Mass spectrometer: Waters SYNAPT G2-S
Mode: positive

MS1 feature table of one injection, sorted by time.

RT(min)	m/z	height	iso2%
0.69	126.102	2.0e3	-
0.75	349.108	2.6e3	-
0.83	112.051	3.3e3	-
0.83	152.070	3.1e3	-
0.83	176.128	2.9e3	-
0.83	170.080	2.5e3	-
0.83	184.096	2.2e3	-
0.83	187.071	1.8e3	-
0.83	197.054	1.7e3	-
0.83	129.066	1.5e3	-
0.83	157.061	1.2e3	-
0.89	288.143	2.9e3	-
0.89	255.095	2.9e3	-
0.89	185.041	2.4e3	-
0.89	258.979	1.6e3	-
0.89	162.022	1.4e3	-
0.89	332.094	1.0e3	-
0.89	260.073	5.1e2	-
0.95	150.019	1.7e3	-
0.95	280.090	1.0e3	-
1.03	180.051	3.3e3	-
1.03	159.064	2.4e3	-
1.03	197.005	1.8e3	-
1.03	186.991	1.0e3	-
1.03	261.987	6.5e2	-
1.03	145.966	5.1e2	-
1.09	240.095	3.0e3	-
1.09	383.051	1.3e3	-
1.09	173.960	6.2e2	-
1.09	221.064	5.9e2	-
1.17	143.034	3.3e3	-
1.17	268.969	2.8e3	-
1.17	213.036	2.8e3	-
1.17	254.112	2.4e3	-
1.17	276.070	2.4e3	-
1.17	328.087	2.4e3	-
1.17	242.045	2.2e3	-
1.17	383.094	2.1e3	-
1.17	244.128	1.8e3	-
1.17	227.138	1.6e3	-
1.17	175.107	1.6e3	-
1.17	334.098	1.1e3	-
1.17	145.061	1.1e3	-
1.17	558.235	1.0e3	-
1.17	327.064	8.3e2	-
1.17	412.179	7.9e2	-
1.23	256.091	2.9e3	-
1.23	442.105	2.7e3	-
1.23	209.092	2.1e3	-
1.23	224.102	1.8e3	-
1.23	281.074	1.6e3	-
1.23	319.089	1.5e3	-
1.23	119.016	1.2e3	-
1.23	208.060	9.2e2	-
1.31	136.062	3.2e3	-
1.31	121.065	2.8e3	-
1.31	224.053	1.6e3	-
1.31	242.062	1.3e3	-
1.31	267.132	8.5e2	-
1.31	287.098	7.4e2	-
1.36	229.032	2.1e3	-
1.36	185.092	2.0e3	-
1.36	362.083	1.7e3	-
1.36	173.043	1.6e3	-
1.36	136.931	1.6e3	-
1.36	284.073	1.5e3	-
1.36	350.143	8.4e2	-
1.36	135.055	4.5e2	-
1.42	185.042	3.2e3	-
1.42	230.080	2.9e3	-
1.42	104.071	2.2e3	-
1.42	168.029	1.7e3	-
1.42	236.016	1.7e3	-
1.42	234.084	1.5e3	-
1.42	237.019	1.4e3	-
1.42	328.185	1.3e3	-
1.42	144.081	1.3e3	-
1.42	132.102	7.6e2	-
1.42	227.050	6.4e2	-
1.50	187.057	2.8e3	-
1.50	156.113	2.4e3	-
1.50	140.082	2.3e3	-
1.50	157.097	1.2e3	-
1.50	376.111	1.0e3	-
1.56	167.031	2.9e3	-
1.56	279.094	2.7e3	-
1.56	112.076	2.6e3	-
1.56	365.044	2.3e3	-
1.56	255.095	1.7e3	-
1.56	166.097	1.7e3	-
1.56	186.055	1.3e3	-
1.56	201.020	8.4e2	-
1.64	145.049	3.3e3	-
1.64	322.038	2.2e3	-
1.64	368.064	2.1e3	-
1.64	191.031	1.5e3	-
1.64	273.092	1.2e3	-
1.64	195.912	7.9e2	-
1.69	137.987	8.6e2	-
1.77	110.071	3.0e3	-
1.77	157.013	2.2e3	-
1.77	149.045	2.1e3	-
1.77	125.023	1.9e3	-
1.77	406.167	1.8e3	-
1.83	182.117	3.3e3	-
1.83	149.060	3.1e3	-
1.83	158.081	3.0e3	-
1.83	401.104	2.0e3	-
1.83	137.071	1.9e3	-
1.83	229.067	1.8e3	-
1.89	224.091	3.3e3	-
1.89	156.076	3.2e3	-
1.89	198.075	2.9e3	-
1.89	230.138	2.9e3	-
1.89	264.086	2.4e3	-
1.89	126.055	2.3e3	-
1.89	140.070	2.2e3	-
1.89	183.075	2.1e3	-
1.89	178.086	1.9e3	-
1.89	281.148	1.9e3	-
1.89	214.107	1.9e3	-
1.89	254.138	1.7e3	-
1.89	237.086	1.7e3	-
1.89	376.192	1.3e3	-
1.98	128.071	2.7e3	-
1.98	241.119	2.3e3	-
1.98	299.107	2.2e3	-
1.98	111.044	2.0e3	-
1.98	194.117	1.9e3	-
1.98	276.113	1.9e3	-
1.98	196.060	1.6e3	-
2.04	164.037	2.8e3	-
2.04	138.091	2.6e3	-
2.04	125.060	2.3e3	-
2.04	187.071	2.0e3	-
2.04	122.027	1.9e3	-
2.04	224.128	1.7e3	-
2.04	177.102	1.3e3	-
2.12	236.091	2.8e3	-
2.12	345.113	2.1e3	-
2.12	110.060	1.6e3	-
2.12	161.060	1.6e3	-
2.12	210.075	1.5e3	-
2.12	190.086	1.4e3	-
2.18	119.049	2.8e3	-
2.18	133.065	2.6e3	-
2.18	276.084	2.3e3	-
2.18	443.187	2.0e3	-
2.18	290.195	1.9e3	-
2.26	105.070	3.1e3	-
2.26	211.093	2.4e3	-
2.26	193.121	2.3e3	-
2.26	175.111	2.2e3	-
2.26	147.117	2.2e3	-
2.26	161.096	1.9e3	-
2.26	266.101	1.8e3	-
2.26	189.091	1.8e3	-
2.26	143.086	1.2e3	-
2.32	174.055	2.8e3	-
2.32	314.195	2.7e3	-
2.32	193.085	2.5e3	-
2.32	344.114	2.4e3	-
2.32	215.104	2.2e3	-
2.32	205.122	2.2e3	-
2.32	415.156	2.2e3	-
2.32	145.029	2.0e3	-
2.32	201.163	1.5e3	-
2.32	177.091	1.2e3	-
2.46	467.188	2.8e3	-
2.46	395.129	2.8e3	-
2.46	290.140	2.3e3	-
2.46	209.153	2.0e3	-
2.46	441.134	1.7e3	-
2.46	153.091	1.6e3	-
2.46	277.143	1.5e3	-
2.46	485.197	9.2e2	-
2.52	309.081	2.8e3	-
2.52	195.100	2.6e3	-
2.52	253.104	2.4e3	-
2.52	179.106	2.3e3	-
2.52	221.116	2.1e3	-
2.52	351.141	2.0e3	-
2.52	325.161	1.5e3	-
2.52	109.101	1.3e3	-
2.52	219.099	1.2e3	-
2.60	280.119	2.7e3	-
2.60	335.158	2.4e3	-
2.60	417.172	1.6e3	-
2.60	423.124	1.4e3	-
2.66	263.088	3.3e3	-
2.66	453.172	2.3e3	-
2.66	109.065	2.0e3	-
2.66	471.181	1.8e3	-
2.66	205.084	1.6e3	-
2.66	451.155	1.4e3	-
2.66	255.118	1.2e3	-
2.66	358.122	8.6e2	-
2.66	295.115	7.6e2	-
2.74	471.218	3.2e3	-
2.74	353.156	2.9e3	-
2.74	399.162	2.6e3	-
2.74	445.166	2.5e3	-
2.74	309.167	1.4e3	-
2.74	355.136	1.3e3	-
2.74	141.018	1.1e3	-
2.74	323.145	8.9e2	-
2.80	137.096	2.8e3	-
2.80	173.096	2.5e3	-
2.80	225.147	2.5e3	-
2.86	237.183	2.5e3	-
2.86	161.132	1.9e3	-
2.86	189.164	1.5e3	-
2.86	128.062	1.5e3	-
2.86	219.174	1.2e3	-
2.86	173.079	1.2e3	-
2.86	171.117	1.0e3	-
2.86	154.086	9.5e2	-
2.94	303.086	3.3e3	-
2.94	347.157	3.0e3	-
2.94	245.116	1.7e3	-
2.94	297.129	1.2e3	-
3.00	293.147	3.3e3	-
3.00	263.127	3.1e3	-
3.00	229.119	2.3e3	-
3.00	111.081	1.4e3	-
3.00	297.111	1.2e3	-
3.00	181.072	8.4e2	-
3.08	248.091	3.0e3	-
3.08	169.122	1.7e3	-
3.08	421.108	1.6e3	-
3.08	455.186	1.5e3	-
3.08	297.166	1.5e3	-
3.08	307.151	1.4e3	-
3.08	281.135	1.3e3	-
3.08	187.126	1.1e3	-
3.08	379.171	7.9e2	-
3.14	332.151	2.9e3	-
3.14	253.142	2.6e3	-
3.14	235.132	2.4e3	-
3.14	217.122	1.8e3	-
3.14	279.156	9.4e2	-
3.14	414.268	8.2e2	-
3.22	243.119	3.2e3	-
3.22	399.162	2.6e3	-
3.22	295.187	2.5e3	-
3.22	323.155	1.7e3	-
3.22	136.931	8.3e2	-
3.22	245.153	6.2e2	-
3.27	401.115	2.4e3	-
3.27	431.185	1.1e3	-
3.27	306.135	1.1e3	-
3.27	179.070	8.9e2	-
3.33	249.147	2.9e3	-
3.33	173.096	2.9e3	-
3.33	159.117	2.9e3	-
3.33	252.123	2.8e3	-
3.33	396.167	2.7e3	-
3.33	275.127	1.9e3	-
3.33	267.157	1.6e3	-
3.33	429.115	1.2e3	-
3.33	185.131	1.2e3	-
3.33	155.086	1.2e3	-
3.33	203.143	1.1e3	-
3.33	221.153	9.9e2	-
3.33	183.116	9.7e2	-
3.33	363.175	7.9e2	-
3.33	217.104	5.3e2	-
3.41	231.100	3.3e3	-
3.41	473.197	3.3e3	-
3.41	374.252	3.3e3	-
3.41	337.162	2.7e3	-
3.41	203.107	2.6e3	-
3.41	455.223	2.2e3	-
3.41	273.167	1.8e3	-
3.41	123.117	1.4e3	-
3.41	293.172	1.4e3	-
3.41	245.079	1.3e3	-
3.47	291.120	2.0e3	-
3.47	301.141	1.9e3	-
3.47	229.141	1.8e3	-
3.47	232.099	1.8e3	-
3.47	181.104	1.0e3	-
3.55	199.021	2.9e3	-
3.55	447.195	2.4e3	-
3.55	233.153	2.3e3	-
3.55	263.127	2.3e3	-
3.55	409.182	1.9e3	-
3.55	125.096	1.5e3	-
3.55	175.148	1.4e3	-
3.55	215.143	1.4e3	-
3.55	135.044	1.3e3	-
3.55	195.137	1.0e3	-
3.55	250.110	8.5e2	-
3.61	239.126	2.1e3	-
3.61	279.120	1.0e3	-
3.61	411.237	7.6e2	-
3.61	149.133	5.4e2	-
3.61	167.087	5.1e2	-
3.69	295.150	3.3e3	-
3.69	427.226	2.5e3	-
3.69	219.099	9.7e2	-
3.69	294.132	8.2e2	-
3.69	380.164	5.1e2	-
3.69	409.217	5.0e2	-
3.69	153.127	4.9e2	-
3.69	255.157	4.1e2	-
3.75	304.156	3.2e3	-
3.75	115.055	3.0e3	-
3.75	425.177	2.5e3	-
3.75	261.109	2.5e3	-
3.75	305.134	2.5e3	-
3.75	381.114	1.1e3	-
3.75	395.201	6.1e2	-
3.81	168.101	3.1e3	-
3.81	209.152	3.1e3	-
3.81	153.055	2.7e3	-
3.81	130.065	2.2e3	-
3.81	307.150	2.0e3	-
3.81	471.218	1.9e3	-
3.81	137.096	1.5e3	-
3.81	401.140	1.5e3	-
3.81	241.141	1.3e3	-
3.81	470.179	1.3e3	-
3.81	125.986	1.2e3	-
3.81	136.048	6.9e2	-
3.89	223.096	3.0e3	-
3.89	473.197	2.9e3	-
3.89	459.222	2.4e3	-
3.89	275.204	2.1e3	-
3.89	161.096	2.0e3	-
3.89	397.221	1.7e3	-
3.89	307.113	1.2e3	-
3.89	273.111	1.2e3	-
3.89	237.112	1.1e3	-
3.89	215.126	1.0e3	-
3.89	501.257	8.6e2	-
3.89	321.167	6.6e2	-
3.94	443.151	2.9e3	-
3.94	497.124	2.6e3	-
3.94	215.106	2.4e3	-
3.94	421.109	1.4e3	-
3.94	167.107	1.4e3	-
3.94	408.133	1.2e3	-
3.94	343.136	1.2e3	-
3.94	129.069	5.8e2	-
3.94	139.112	4.7e2	-
3.94	453.214	4.3e2	-
4.02	423.126	1.7e3	-
4.02	209.939	6.3e2	-
4.02	245.894	5.7e2	-
4.08	173.133	1.6e3	-
4.08	380.168	8.4e2	-
4.16	271.151	2.4e3	-
4.16	469.201	1.9e3	-
4.16	235.168	1.9e3	-
4.16	289.103	1.8e3	-
4.16	245.117	1.3e3	-
4.16	251.163	4.8e2	-
4.22	358.221	3.3e3	-
4.22	471.183	3.0e3	-
4.28	133.065	2.7e3	-
4.28	182.057	2.2e3	-
4.28	281.099	1.9e3	-
4.28	153.055	1.3e3	-
4.28	372.147	1.2e3	-
4.28	523.251	1.1e3	-
4.28	319.150	8.9e2	-
4.28	523.271	6.7e2	-
4.28	187.147	4.5e2	-
4.36	505.240	1.4e3	-
4.36	281.171	1.3e3	-
4.41	327.167	2.2e3	-
4.41	237.109	1.3e3	-
4.41	303.169	9.6e2	-
4.41	332.093	8.9e2	-
4.41	174.068	6.8e2	-
4.41	167.107	4.2e2	-
4.49	169.058	2.9e3	-
4.49	409.181	2.6e3	-
4.49	337.161	1.9e3	-
4.49	413.140	1.6e3	-
4.49	325.161	1.3e3	-
4.49	175.148	1.1e3	-
4.49	229.155	9.6e2	-
4.55	201.127	3.3e3	-
4.55	401.085	3.3e3	-
4.55	199.020	3.2e3	-
4.55	171.137	3.0e3	-
4.55	205.122	2.9e3	-
4.55	172.976	2.9e3	-
4.55	143.085	2.8e3	-
4.55	236.139	2.3e3	-
4.55	131.086	2.2e3	-
4.55	128.062	2.2e3	-
4.55	189.092	2.2e3	-
4.55	187.112	2.1e3	-
4.55	157.102	2.0e3	-
4.55	121.102	2.0e3	-
4.55	109.101	2.0e3	-
4.55	159.029	1.9e3	-
